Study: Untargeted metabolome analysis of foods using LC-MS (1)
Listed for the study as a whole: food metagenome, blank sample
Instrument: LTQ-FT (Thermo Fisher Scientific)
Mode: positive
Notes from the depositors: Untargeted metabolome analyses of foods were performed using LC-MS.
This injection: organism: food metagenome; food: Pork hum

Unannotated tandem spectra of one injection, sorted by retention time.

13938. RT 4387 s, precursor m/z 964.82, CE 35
[457.2421,207]
[550.6810,202]
[804.3095,71]
[823.0944,190]
[846.6395,171]
[863.6909,1000]
[910.0800,203]
[921.4810,221]
[934.4959,135]
[946.5232,325]

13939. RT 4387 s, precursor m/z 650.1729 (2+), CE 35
[398.0515,35]
[524.1163,1000]
[524.7726,194]

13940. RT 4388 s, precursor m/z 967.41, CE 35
[360.1529,336]
[445.0051,320]
[659.9914,293]
[804.9731,778]
[953.1223,1000]

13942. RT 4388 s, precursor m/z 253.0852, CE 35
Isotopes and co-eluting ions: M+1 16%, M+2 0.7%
[102.9301,33]
[128.9874,102]
[150.9863,1000]
[151.9260,44]
[153.9392,28]
[169.0144,40]
[194.0179,29]
[197.0200,89]
[207.9943,21]
[225.0689,114]
[226.0798,40]
[238.0751,167]
[239.0822,45]

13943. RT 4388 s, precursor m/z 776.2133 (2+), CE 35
[383.4457,171]
[507.0334,725]
[524.3311,1000]
[525.2084,141]
[674.0917,427]
[696.0132,171]
[701.6893,276]
[717.9069,327]
[726.5026,139]
[732.4112,151]
[735.1476,229]
[758.5769,521]
[801.8690,138]
[1300.9104,376]

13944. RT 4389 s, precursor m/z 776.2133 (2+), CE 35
[363.9953,370]
[460.8962,845]
[487.2557,460]
[490.1110,388]
[507.0349,501]
[525.0601,369]
[588.4452,515]
[642.6242,384]
[679.4434,679]
[733.3182,466]
[741.7859,366]
[1021.8142,1000]
[1081.0723,569]
[1282.9042,910]

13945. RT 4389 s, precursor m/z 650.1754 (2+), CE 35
[398.0460,47]
[524.1669,1000]

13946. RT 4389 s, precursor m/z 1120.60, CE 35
[890.2375,1000]
[990.2150,416]
[1076.9723,432]
[1084.7017,418]
[1102.8218,782]

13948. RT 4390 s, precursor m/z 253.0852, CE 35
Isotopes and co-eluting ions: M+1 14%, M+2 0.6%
[106.9715,24]
[150.9390,1000]
[151.9093,48]
[167.1369,33]
[169.0368,41]
[181.9950,53]
[186.0704,39]
[197.2124,131]
[207.2445,21]
[225.0782,298]
[235.1397,54]
[238.0095,294]
[239.1624,109]

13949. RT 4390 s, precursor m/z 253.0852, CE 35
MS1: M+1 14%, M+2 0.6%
[128.9231,102]
[150.9227,1000]
[151.9741,347]
[153.0493,54]
[182.0856,39]
[183.0488,43]
[184.8869,55]
[197.1633,98]
[225.2788,204]
[226.1507,103]
[237.9732,165]
[239.0987,156]
[240.1516,85]

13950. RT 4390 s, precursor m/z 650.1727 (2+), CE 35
[398.0793,79]
[524.0897,1000]

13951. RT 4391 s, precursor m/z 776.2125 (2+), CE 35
[389.4412,291]
[504.7566,311]
[507.6044,229]
[551.2437,214]
[557.7867,170]
[589.6686,758]
[614.0562,145]
[621.2732,129]
[678.4795,185]
[679.5721,658]
[741.3679,300]
[758.9670,1000]
[1107.5477,154]
[1108.9802,414]

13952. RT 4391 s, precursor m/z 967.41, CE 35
[427.0693,203]
[490.4719,384]
[507.4688,378]
[701.8940,241]
[713.4645,170]
[714.4246,341]
[715.0849,355]
[761.4252,237]
[784.5685,259]
[787.4306,542]
[797.8460,219]
[805.6758,581]
[949.1627,1000]
[951.9888,224]

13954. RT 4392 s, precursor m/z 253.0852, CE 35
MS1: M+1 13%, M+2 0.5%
[110.0232,40]
[128.9667,78]
[129.9031,58]
[151.0508,1000]
[151.9005,285]
[184.9499,36]
[197.0738,56]
[225.1575,42]
[226.2284,53]
[238.1665,328]
[239.0341,158]

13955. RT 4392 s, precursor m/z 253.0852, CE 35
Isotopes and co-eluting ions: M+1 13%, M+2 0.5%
[122.9853,28]
[129.0832,82]
[150.9161,1000]
[152.0889,23]
[184.1589,26]
[185.1316,56]
[225.2548,71]
[238.0283,295]

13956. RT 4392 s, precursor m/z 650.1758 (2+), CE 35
[398.0756,24]
[524.2219,1000]

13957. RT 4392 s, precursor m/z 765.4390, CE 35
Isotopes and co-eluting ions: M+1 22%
[439.4241,1000]
[487.5381,247]
[511.2032,294]
[513.0883,601]
[597.0080,542]
[615.6705,210]
[639.1306,220]
[645.3829,196]
[701.4760,217]
[719.7351,564]
[721.5825,312]
[727.2999,270]
[739.8033,308]
[746.9522,736]

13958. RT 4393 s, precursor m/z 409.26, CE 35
[269.1903,1000]
[283.2603,292]
[295.2029,563]
[296.0197,47]
[308.7507,53]
[309.3728,422]
[323.3308,30]
[325.2517,130]
[333.0545,52]
[335.3361,97]
[351.2008,35]
[390.3299,177]
[391.3978,425]
[392.4190,70]

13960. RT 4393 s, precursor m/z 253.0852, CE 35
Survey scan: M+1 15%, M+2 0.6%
[129.0152,9]
[129.9790,11]
[150.9703,261]
[152.0823,94]
[154.0077,6]
[167.1303,16]
[179.2246,7]
[180.9897,9]
[185.0978,7]
[225.0982,9]
[226.1306,11]
[236.0918,8]
[238.1544,32]
[253.0885,1000]

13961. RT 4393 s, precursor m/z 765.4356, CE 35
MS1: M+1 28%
[421.7271,599]
[431.1409,226]
[439.5276,814]
[467.3131,335]
[511.8876,278]
[597.1761,1000]
[615.2358,218]
[629.5938,796]
[666.7440,404]
[729.5792,554]
[745.2288,814]
[747.9028,184]

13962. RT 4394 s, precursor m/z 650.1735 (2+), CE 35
[524.1144,1000]
[524.7288,411]

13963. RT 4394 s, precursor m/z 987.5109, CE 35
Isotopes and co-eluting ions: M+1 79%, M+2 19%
[331.1182,146]
[423.2512,280]
[451.4763,164]
[635.4988,254]
[697.0497,191]
[698.5826,382]
[707.1069,174]
[716.2481,277]
[727.0646,359]
[857.6366,146]
[921.6675,556]
[927.8230,397]
[969.3069,1000]
[973.5762,726]

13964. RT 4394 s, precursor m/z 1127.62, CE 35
[655.6049,583]
[855.9312,1000]
[883.2590,355]
[955.5522,532]
[1047.6675,339]

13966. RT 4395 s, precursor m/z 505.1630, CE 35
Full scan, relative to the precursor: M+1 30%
[253.1139,1000]

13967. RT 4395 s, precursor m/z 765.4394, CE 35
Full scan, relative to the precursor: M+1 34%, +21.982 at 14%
[269.2489,751]
[431.1388,658]
[439.2413,709]
[470.5115,251]
[495.3308,146]
[507.1532,400]
[512.3919,244]
[542.3133,232]
[591.2740,320]
[597.4523,1000]
[615.0294,393]
[727.3295,339]
[730.6767,341]
[733.4240,266]

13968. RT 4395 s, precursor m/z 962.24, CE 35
[517.1334,329]
[886.5597,634]
[943.5844,1000]

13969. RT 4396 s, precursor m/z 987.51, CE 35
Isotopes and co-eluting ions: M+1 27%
[311.1041,440]
[581.5265,1000]
[587.0858,145]
[599.7243,62]
[673.5633,491]
[683.1605,242]
[690.7261,123]
[817.6995,219]
[819.5491,230]
[889.6135,156]
[901.2634,292]
[922.3372,123]
[967.2749,192]

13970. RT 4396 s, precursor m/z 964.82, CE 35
[498.8269,586]
[851.4104,344]
[902.3098,323]
[906.8682,1000]
[954.3726,618]

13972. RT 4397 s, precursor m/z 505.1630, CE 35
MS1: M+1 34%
[253.0776,1000]

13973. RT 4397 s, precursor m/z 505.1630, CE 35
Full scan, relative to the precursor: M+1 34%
[253.1175,1000]
[254.1620,450]
[310.3627,47]
[368.3003,47]
[408.3893,69]
[416.3645,84]
[426.4955,73]
[433.5190,69]
[445.2501,30]
[448.2564,61]
[462.0734,79]
[471.1802,36]
[472.0999,105]
[487.4430,273]

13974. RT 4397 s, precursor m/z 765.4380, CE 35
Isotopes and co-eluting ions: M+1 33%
[375.3673,290]
[383.2041,474]
[457.3248,308]
[458.1226,117]
[550.8113,142]
[598.3918,150]
[614.9304,367]
[647.6675,338]
[708.0742,364]
[717.6705,498]
[720.4238,225]
[730.5851,628]
[748.2803,1000]
[749.7377,300]

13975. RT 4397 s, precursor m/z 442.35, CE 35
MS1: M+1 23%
[136.9635,78]
[144.0639,65]
[144.9909,267]
[151.0434,94]
[164.9943,65]
[175.0512,91]
[189.0678,79]
[221.1320,257]
[238.9853,1000]
[245.2878,473]
[263.2562,236]
[352.0143,61]
[383.1308,270]
[425.2520,76]

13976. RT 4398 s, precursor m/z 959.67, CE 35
[480.8719,383]
[617.2867,177]
[706.9423,620]
[787.2003,294]
[787.8403,203]
[796.0731,425]
[831.3253,203]
[858.6895,485]
[872.2969,289]
[882.0050,278]
[912.6926,259]
[915.5695,364]
[939.0786,1000]
[941.8221,679]

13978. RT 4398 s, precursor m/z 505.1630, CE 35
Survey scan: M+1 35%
[253.1817,1000]

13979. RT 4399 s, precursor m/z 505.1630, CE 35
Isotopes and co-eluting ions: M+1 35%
[211.0587,44]
[253.1731,1000]
[254.1188,506]
[358.4243,62]
[368.6527,45]
[391.2043,80]
[393.4117,77]
[401.3410,46]
[423.1631,41]
[426.4490,47]
[428.2393,66]
[460.3095,115]
[487.3875,83]
[488.5099,132]

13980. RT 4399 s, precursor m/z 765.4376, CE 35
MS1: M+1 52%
[299.2101,468]
[368.2147,933]
[422.4727,600]
[506.6575,572]
[512.6168,459]
[514.2714,448]
[574.3730,577]
[598.2039,501]
[644.9199,555]
[718.8228,676]
[728.4665,670]
[729.7463,996]
[738.9957,400]
[748.0800,1000]

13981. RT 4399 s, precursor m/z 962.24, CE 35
[311.9608,142]
[610.2856,173]
[619.4083,222]
[709.0735,817]
[780.5490,621]
[812.5366,295]
[819.8857,240]
[826.9951,687]
[893.4307,516]
[902.6197,326]
[925.2853,717]
[943.4976,1000]
[944.7081,161]
[956.2944,226]

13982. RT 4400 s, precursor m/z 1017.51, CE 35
[648.2605,90]
[964.7996,679]
[979.5959,1000]

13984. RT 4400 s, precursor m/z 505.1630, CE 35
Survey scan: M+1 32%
[209.0401,123]
[254.1372,1000]
[255.1791,86]
[277.2745,163]
[379.8049,76]
[409.3610,99]
[430.9170,140]
[441.1186,108]
[446.3704,112]
[447.6678,120]
[470.4224,347]
[478.2934,71]
[487.2864,336]
[488.3703,74]

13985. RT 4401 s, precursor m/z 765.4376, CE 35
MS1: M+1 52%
[366.3467,202]
[377.9465,181]
[439.4081,392]
[506.5203,392]
[513.7979,185]
[526.0869,193]
[544.0400,322]
[547.4597,296]
[598.3101,764]
[625.4791,232]
[661.4553,391]
[722.7059,380]
[723.7394,1000]
[748.3780,648]

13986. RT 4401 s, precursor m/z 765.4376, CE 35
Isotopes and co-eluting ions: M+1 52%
[309.2325,113]
[365.0689,249]
[475.2997,109]
[515.1176,157]
[563.2452,1000]
[565.6954,579]
[607.3879,114]
[616.6263,228]
[674.2017,115]
[683.5639,172]
[687.5161,213]
[721.1772,186]
[731.8262,133]
[749.5362,75]

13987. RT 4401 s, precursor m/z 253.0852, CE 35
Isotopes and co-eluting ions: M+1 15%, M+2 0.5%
[128.9593,77]
[129.9699,130]
[151.0065,969]
[152.0342,1000]
[152.8764,364]
[168.2084,59]
[182.9701,65]
[185.0057,138]
[186.0512,59]
[198.1630,97]
[226.1599,290]
[227.0386,66]
[237.1456,101]
[239.1780,565]

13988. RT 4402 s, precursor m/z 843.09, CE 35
[416.0219,358]
[416.9832,329]
[512.1017,418]
[590.0052,1000]
[591.6457,752]
[792.2060,513]
[824.9605,705]

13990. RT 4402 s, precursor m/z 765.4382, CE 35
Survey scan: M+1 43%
[439.5649,203]
[441.0978,1000]
[461.1158,566]
[651.8482,291]

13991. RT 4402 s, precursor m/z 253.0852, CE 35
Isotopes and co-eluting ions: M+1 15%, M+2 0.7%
[128.9854,31]
[130.8884,51]
[142.1504,24]
[151.0173,468]
[151.9938,1000]
[153.0860,371]
[167.9595,98]
[170.9934,37]
[184.0373,33]
[186.0956,65]
[197.1152,33]
[225.9195,134]
[237.1760,102]
[240.1149,42]

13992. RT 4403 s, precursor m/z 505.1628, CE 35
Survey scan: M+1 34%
[253.2769,238]
[254.1108,1000]
[255.0500,276]
[276.0657,195]
[290.1093,137]
[378.2760,171]
[390.3880,122]
[420.4038,211]
[421.2253,72]
[448.2686,97]
[466.3449,70]
[476.5596,86]
[479.1696,77]
[488.5447,379]

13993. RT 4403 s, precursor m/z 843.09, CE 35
[368.4451,201]
[425.4448,201]
[590.0885,586]
[591.3901,784]
[681.5496,252]
[701.2043,621]
[745.5026,334]
[807.1989,814]
[824.4025,779]
[825.1154,1000]

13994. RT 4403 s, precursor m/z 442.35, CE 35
[145.0818,571]
[161.1570,152]
[203.2288,250]
[221.2247,253]
[239.2788,1000]
[245.1347,336]
[261.0377,261]
[263.3031,352]
[281.2164,270]
[295.0009,283]
[299.0966,162]
[356.2303,192]
[383.1152,435]
[424.0028,329]

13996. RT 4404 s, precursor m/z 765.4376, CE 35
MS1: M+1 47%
[292.1627,972]
[515.0570,111]
[525.5532,464]
[543.2277,690]
[599.4835,668]
[700.3551,211]
[714.3621,1000]
[749.1963,215]
[751.1965,716]

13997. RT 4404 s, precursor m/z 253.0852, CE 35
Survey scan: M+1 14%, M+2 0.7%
[129.9703,132]
[150.9597,754]
[151.9972,1000]
[153.0477,394]
[179.7856,58]
[183.1555,73]
[186.1444,81]
[197.8304,118]
[212.0233,96]
[214.9568,83]
[226.1022,122]
[227.0347,159]
[239.0992,331]
[240.0573,136]

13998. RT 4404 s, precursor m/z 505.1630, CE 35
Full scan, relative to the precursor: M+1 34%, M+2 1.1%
[231.1114,108]
[238.9648,134]
[247.9208,262]
[252.9708,174]
[254.2231,788]
[255.1194,1000]
[331.2053,195]
[377.1283,400]
[429.0144,152]
[437.0587,234]
[438.3634,130]
[445.3940,283]
[461.3575,184]
[498.1142,300]

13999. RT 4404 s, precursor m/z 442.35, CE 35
[145.0570,532]
[147.1448,216]
[164.9635,538]
[221.1417,559]
[239.1672,883]
[241.1435,208]
[245.2144,878]
[255.0282,216]
[263.3232,1000]
[307.3607,188]
[365.2645,408]
[382.1117,213]
[383.0805,489]
[424.1884,461]

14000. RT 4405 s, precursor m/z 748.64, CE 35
[298.7271,109]
[310.3784,475]
[320.9380,437]
[415.2690,436]
[495.3687,299]
[622.2976,348]
[710.2813,248]
[712.6506,1000]
[729.9391,459]
[731.5579,483]
[733.7365,67]

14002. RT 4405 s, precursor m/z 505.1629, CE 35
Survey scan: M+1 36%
[197.9846,276]
[212.0180,244]
[246.1829,118]
[253.0653,533]
[254.0215,554]
[255.1428,767]
[335.1429,403]
[361.1893,302]
[413.1865,125]
[449.2793,182]
[461.5486,185]
[471.4682,258]
[477.1037,144]
[489.2658,1000]

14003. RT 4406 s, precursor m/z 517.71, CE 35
[255.1783,349]
[317.6830,375]
[340.8579,544]
[355.0823,264]
[417.6774,517]
[454.0482,516]
[457.3702,433]
[458.3733,660]
[471.5440,1000]
[473.6985,584]
[476.2610,491]
[481.9046,341]
[487.8390,780]
[499.4711,471]

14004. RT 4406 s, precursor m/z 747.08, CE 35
[334.2146,371]
[423.0956,353]
[450.3395,638]
[478.3258,540]
[501.3188,246]
[620.6197,630]
[647.3037,307]
[648.1197,1000]
[700.6502,331]
[701.4188,972]
[710.2706,480]
[728.6655,652]
[729.2949,424]
[737.4399,318]

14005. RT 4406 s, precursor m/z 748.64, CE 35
[572.4251,560]
[653.2790,1000]
[714.5557,371]
[730.7180,64]

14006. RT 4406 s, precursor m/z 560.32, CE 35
[470.2506,768]
[471.7269,1000]

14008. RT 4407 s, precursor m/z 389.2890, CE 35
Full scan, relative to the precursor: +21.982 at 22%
[191.1556,68]
[335.1959,34]
[348.2298,23]
[371.3068,1000]

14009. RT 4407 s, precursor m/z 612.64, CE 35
[209.0718,291]
[287.2404,33]
[323.1641,191]
[346.1849,121]
[430.9437,255]
[497.4850,84]
[555.6169,114]
[567.6530,59]
[585.5828,84]
[594.3173,1000]

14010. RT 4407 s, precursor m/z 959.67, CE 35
[421.3288,171]
[783.5931,264]
[802.7306,679]
[899.7101,1000]
[923.0807,220]

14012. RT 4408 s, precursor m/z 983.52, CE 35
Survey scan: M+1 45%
[724.5426,345]
[771.8465,863]
[787.5563,223]
[803.4834,766]
[828.3430,1000]
[867.5627,141]
[923.3804,392]

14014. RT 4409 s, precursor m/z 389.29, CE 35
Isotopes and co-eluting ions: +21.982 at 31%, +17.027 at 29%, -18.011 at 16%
[233.1333,24]
[269.0070,32]
[315.2356,22]
[351.6636,25]
[353.2566,43]
[371.3786,1000]

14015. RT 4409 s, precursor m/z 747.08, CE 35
[254.7639,229]
[329.3960,50]
[412.9789,183]
[531.7544,156]
[542.9119,192]
[599.4775,267]
[620.6004,196]
[637.2341,139]
[693.4552,189]
[702.8154,241]
[711.8027,986]
[728.3358,1000]
[728.9529,315]
[742.3273,57]

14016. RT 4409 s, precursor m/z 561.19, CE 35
[302.7884,121]
[395.3760,773]
[398.9879,202]
[401.2823,235]
[427.1982,268]
[429.4449,129]
[469.4817,133]
[507.5552,712]
[516.3985,448]
[519.0132,161]
[520.0148,982]
[526.1744,192]
[541.9127,119]
[543.0817,1000]

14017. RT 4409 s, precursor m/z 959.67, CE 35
[330.3525,1000]
[705.8245,440]
[713.4930,617]
[803.8795,465]

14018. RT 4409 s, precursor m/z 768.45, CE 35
[404.2267,288]
[488.3416,547]
[634.3447,137]
[661.2001,157]
[750.6597,1000]

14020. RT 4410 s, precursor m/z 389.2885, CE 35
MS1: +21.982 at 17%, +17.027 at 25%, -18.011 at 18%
[248.1380,25]
[347.3092,27]
[353.3336,140]
[371.3170,1000]

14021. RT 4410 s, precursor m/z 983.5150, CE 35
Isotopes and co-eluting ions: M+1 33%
[567.3064,841]
[668.5463,388]
[717.5337,1000]

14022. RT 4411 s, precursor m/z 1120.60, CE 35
[319.3535,523]
[535.4214,380]
[747.2737,335]
[821.8787,95]
[830.7712,78]
[909.2078,299]
[1074.3252,1000]

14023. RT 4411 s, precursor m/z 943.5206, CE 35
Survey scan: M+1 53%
[507.0996,142]
[588.3932,446]
[597.5813,1000]
[850.0809,290]
[889.4008,998]

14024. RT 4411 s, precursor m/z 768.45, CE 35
[328.8528,74]
[370.3530,761]
[519.6752,279]
[627.7287,147]
[680.6850,255]
[702.5136,129]
[705.6274,157]
[709.6529,252]
[733.0110,721]
[738.1793,225]
[750.5803,1000]

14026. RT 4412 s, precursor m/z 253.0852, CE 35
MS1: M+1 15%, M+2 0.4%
[122.8947,91]
[129.0301,57]
[133.1489,25]
[150.9607,1000]
[151.9950,107]
[153.8784,50]
[169.0043,95]
[170.9461,37]
[178.9712,114]
[191.1241,47]
[210.1086,35]
[225.1968,130]
[235.1006,119]
[238.1779,358]

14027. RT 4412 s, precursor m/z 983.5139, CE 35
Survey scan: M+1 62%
[803.0250,375]
[867.1664,1000]
[895.7649,76]
[920.9922,548]
[934.7205,974]
[946.5135,84]

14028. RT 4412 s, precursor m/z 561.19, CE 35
[363.1497,249]
[385.4468,143]
[403.2075,132]
[415.0153,196]
[448.2631,360]
[459.2237,250]
[495.9536,957]
[499.1652,208]
[517.9169,320]
[523.3487,192]
[525.1549,219]
[542.6960,1000]
[543.5628,335]
[544.9247,127]

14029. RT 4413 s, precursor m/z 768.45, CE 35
[393.8001,944]
[566.9598,437]
[682.1623,349]
[750.3195,905]
[753.1252,1000]

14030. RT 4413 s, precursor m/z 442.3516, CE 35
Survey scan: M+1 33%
[145.0336,551]
[146.9749,132]
[151.0771,138]
[165.1224,211]
[175.1938,217]
[207.2632,184]
[239.0679,1000]
[246.2866,260]
[263.2894,572]
[264.2958,223]
[369.2054,225]
[383.1831,539]
[384.1086,130]
[425.2471,656]

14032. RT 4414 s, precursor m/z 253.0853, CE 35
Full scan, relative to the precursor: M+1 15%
[94.9266,26]
[129.0026,147]
[150.9696,1000]
[151.9722,91]
[166.1727,29]
[177.1600,47]
[179.0083,22]
[195.0712,26]
[197.0265,177]
[198.0874,27]
[225.0051,195]
[226.1838,103]
[238.0393,281]
[239.0607,27]

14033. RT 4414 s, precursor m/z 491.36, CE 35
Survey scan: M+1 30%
[156.0743,453]
[179.9275,59]
[192.0953,45]
[210.0772,39]
[226.9747,50]
[319.2537,35]
[336.0733,35]
[411.9565,51]
[421.4070,50]
[445.4068,445]
[449.6576,42]
[455.2570,147]
[473.2785,1000]
[474.1960,124]

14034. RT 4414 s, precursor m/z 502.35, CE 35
[189.7776,623]
[297.9947,276]
[321.1744,325]
[346.3363,270]
[361.2882,275]
[389.3623,677]
[396.6962,234]
[442.7515,379]
[456.1128,681]
[466.4651,486]
[483.9476,695]
[484.6799,225]
[491.5329,1000]
[492.8987,255]

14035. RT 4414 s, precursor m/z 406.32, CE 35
[201.1104,126]
[280.3400,42]
[288.2835,56]
[293.3286,72]
[309.0371,56]
[312.2354,41]
[342.3900,63]
[345.2637,172]
[346.3128,73]
[353.0928,427]
[357.0664,283]
[362.7205,129]
[388.2031,475]
[389.1772,1000]

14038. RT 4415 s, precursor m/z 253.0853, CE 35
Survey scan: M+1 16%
[129.1009,61]
[146.9494,20]
[151.0257,1000]
[151.9971,62]
[167.1127,66]
[169.1196,26]
[179.0765,39]
[182.1364,67]
[185.1899,61]
[197.1881,173]
[225.1696,112]
[226.2405,45]
[238.1430,172]
[239.0977,40]

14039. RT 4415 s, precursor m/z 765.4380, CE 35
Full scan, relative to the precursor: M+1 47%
[377.1501,188]
[381.4460,307]
[421.3818,461]
[439.1810,213]
[456.9468,1000]
[462.8145,259]
[614.7679,292]
[632.9777,302]
[719.3089,368]

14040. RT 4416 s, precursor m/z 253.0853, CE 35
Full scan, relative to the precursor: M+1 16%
[129.0226,152]
[150.9717,1000]
[151.8730,186]
[153.1543,96]
[164.9242,55]
[168.0144,34]
[184.8184,49]
[197.1351,41]
[211.1541,56]
[225.2299,123]
[226.0274,84]
[238.0881,123]
[239.1858,134]

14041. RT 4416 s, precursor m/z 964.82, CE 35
[397.7672,277]
[507.1992,1000]
[585.5300,743]
[719.3906,562]
[867.2388,250]
[892.2523,250]

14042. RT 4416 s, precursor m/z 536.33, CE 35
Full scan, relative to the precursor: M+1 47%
[184.0399,253]
[188.1559,94]
[353.7928,25]
[407.1106,35]
[412.2241,47]
[418.0978,35]
[431.8751,43]
[434.2125,40]
[455.0265,37]
[478.4549,22]
[496.0430,21]
[500.3683,53]
[518.4149,1000]

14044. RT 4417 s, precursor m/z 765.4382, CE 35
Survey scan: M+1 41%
[311.6649,354]
[439.3361,369]
[456.4304,360]
[457.0931,387]
[597.2200,440]
[615.4959,306]
[689.1473,458]
[699.2938,708]
[710.4891,263]
[719.3267,237]
[729.0965,282]
[730.0248,212]
[747.1777,1000]
[747.8843,237]

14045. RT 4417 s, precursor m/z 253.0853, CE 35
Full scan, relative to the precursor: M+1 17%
[128.8625,85]
[150.9602,1000]
[152.0627,162]
[167.1058,81]
[185.1636,53]
[197.0650,108]
[225.1608,105]
[238.1043,330]

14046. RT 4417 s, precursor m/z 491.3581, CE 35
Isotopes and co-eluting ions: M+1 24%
[155.9395,247]
[180.1109,35]
[226.8744,85]
[267.9915,64]
[293.2645,47]
[301.3090,75]
[389.2220,36]
[432.4033,62]
[435.2061,50]
[445.4502,222]
[455.4231,81]
[460.2483,37]
[473.3687,1000]
[474.1456,73]

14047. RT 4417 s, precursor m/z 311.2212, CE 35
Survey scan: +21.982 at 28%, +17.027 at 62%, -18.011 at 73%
[249.1523,33]
[253.0463,24]
[265.2310,20]
[275.2195,129]
[293.2537,1000]

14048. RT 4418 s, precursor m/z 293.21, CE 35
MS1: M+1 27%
[257.2493,50]
[275.2718,1000]
